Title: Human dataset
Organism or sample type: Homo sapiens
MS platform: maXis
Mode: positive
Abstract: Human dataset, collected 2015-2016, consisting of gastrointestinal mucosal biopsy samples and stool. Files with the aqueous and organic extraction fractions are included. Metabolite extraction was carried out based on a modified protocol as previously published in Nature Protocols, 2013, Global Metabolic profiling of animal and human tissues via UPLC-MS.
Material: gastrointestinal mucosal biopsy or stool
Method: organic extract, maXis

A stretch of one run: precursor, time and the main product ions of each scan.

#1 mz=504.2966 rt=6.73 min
strong (>30%): 341.2989 461.2557
medium (5-30%): 120.9629 194.9978 290.9264 308.9411 342.3034 443.2452 459.2084 462.2592 477.2229 478.2250 504.2948
weak (<5%): 103.0757 145.9951 154.9398 176.9901 343.3105 346.9551 364.9652 381.2885 421.1920 444.2440 460.2107 461.3591 463.2621 495.2292 496.2258

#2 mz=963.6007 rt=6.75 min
strong (>30%): 341.2919 482.3052
medium (5-30%): 310.2978 342.2948 421.2537 464.2941 465.2977 483.3077
weak (<5%): 155.0046 216.0544 343.2975 484.3092

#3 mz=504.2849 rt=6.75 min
strong (>30%): 341.2907 461.2441
medium (5-30%): 120.9614 145.9908 194.9953 290.9228 308.9310 342.2939 443.2355 462.2478 477.2068 504.2848
weak (<5%): 136.9256 154.9363 184.0657 210.9600 216.8853 234.9025 343.2967 346.9489 364.9577 381.2784 444.2373 459.2014 460.1996 463.2459 478.2149 495.2222

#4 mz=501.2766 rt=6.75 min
strong (>30%): 341.2912 461.2448
medium (5-30%): 136.9251 154.9349 192.9482 194.9945 210.9575 290.9236 308.9333 342.2909 346.9492 364.9582 381.2812 421.1828 443.2352 459.1978 462.2481 477.2069 478.2147 495.2171 496.2203
weak (<5%): 120.9613 189.1140 228.9655 234.8969 252.9059 272.9156 479.2099

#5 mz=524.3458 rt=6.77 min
strong (>30%): 184.0647
medium (5-30%): 104.1021 124.9937 185.0676 341.2884 524.3440
weak (<5%): 258.0972 342.2912 506.3341

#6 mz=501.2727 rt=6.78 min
strong (>30%): 341.2880 461.2406
medium (5-30%): 120.9588 136.9244 154.9323 176.9776 184.0624 192.9487 194.9943 210.9553 234.8969 252.9076 272.9063 290.9197 308.9270 326.9445 341.3629 342.2925 364.9513 381.2791 421.1789 443.2325 444.2332 459.1963 462.2404 477.2060 478.2067 495.2161

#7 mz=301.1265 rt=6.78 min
strong (>30%): 136.9245 192.9479
medium (5-30%): 104.1028 105.0739 112.9855 118.9128 127.0478 138.9340 140.0335 154.9341 162.9380 174.9400 180.9475 184.0626 191.1710 194.9501 198.9555 210.9566 222.0029 228.9689 246.9718
weak (<5%): 117.9805 142.8252 168.9501 168.9888 190.9549 191.0803 260.9571

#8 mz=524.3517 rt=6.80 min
strong (>30%): 104.1031 184.0676
medium (5-30%): 124.9949 185.0686 341.2895 506.3376 524.3497
weak (<5%): 166.0558 258.0988

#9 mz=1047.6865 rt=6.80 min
strong (>30%): 524.3487
medium (5-30%): 104.1026 184.0659 525.3513 1047.6862
weak (<5%): 506.3361 526.3532

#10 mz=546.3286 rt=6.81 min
strong (>30%): 487.2577
medium (5-30%): 104.1027 146.9751 341.2894 342.2932 488.2611 546.3287
weak (<5%): 105.1062 443.2339 489.2632 506.3384 507.3383

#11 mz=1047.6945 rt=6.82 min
strong (>30%): 524.3528 525.3548
medium (5-30%): 104.1035 184.0674 1047.6941
weak (<5%): 506.3402 526.3556

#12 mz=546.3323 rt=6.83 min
strong (>30%): 487.2605
medium (5-30%): 104.1033 146.9763 341.2917 488.2632 546.3306
weak (<5%): 105.1060 184.0647 342.2934 443.2346 489.2658 506.3387
